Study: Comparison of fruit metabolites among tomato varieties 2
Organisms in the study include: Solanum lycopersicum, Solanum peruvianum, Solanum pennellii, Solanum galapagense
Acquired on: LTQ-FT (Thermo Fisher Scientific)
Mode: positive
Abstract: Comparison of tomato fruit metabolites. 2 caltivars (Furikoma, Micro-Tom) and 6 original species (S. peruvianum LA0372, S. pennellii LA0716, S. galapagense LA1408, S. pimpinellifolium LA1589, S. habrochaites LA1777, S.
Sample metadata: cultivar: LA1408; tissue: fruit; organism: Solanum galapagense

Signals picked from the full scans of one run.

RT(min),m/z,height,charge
13.77,610.284,1.4e5,-
13.93,286.074,1.2e5,1
13.96,235.180,2.4e5,1
13.96,286.074,1.0e5,1
13.98,427.207,4.0e5,1
14.14,166.086,2.9e5,-
14.17,166.086,4.8e5,1
14.17,382.170,2.8e5,1
14.20,547.248,5.3e5,1
14.23,207.112,1.5e6,1
14.29,207.113,9.8e5,1
14.29,166.086,8.5e5,-
14.36,207.113,1.4e5,-
14.44,235.180,2.4e5,1
14.46,266.162,1.7e6,2
14.46,531.317,5.8e5,1
14.56,235.180,2.7e5,1
14.59,309.144,2.9e5,1
14.59,810.413,2.2e5,2
14.69,235.180,2.5e5,-
14.75,302.105,1.1e5,-
14.77,165.167,2.8e5,2
14.77,329.327,2.1e5,-
14.77,984.352,1.4e5,1
14.80,235.180,2.2e5,1
14.80,165.167,2.0e5,2
14.80,469.217,1.3e5,1
14.85,235.181,2.4e5,1
14.96,378.035,3.3e5,-
14.96,235.180,2.7e5,1
14.99,517.155,2.0e5,1
15.04,309.191,1.4e5,1
15.24,380.032,1.0e5,1
15.26,458.159,2.7e5,1
15.29,394.164,4.8e5,1
15.44,376.038,3.4e5,-
15.44,309.191,1.3e5,-
15.44,456.153,1.1e5,1
15.44,314.280,1.1e5,-
15.47,488.169,2.9e5,1
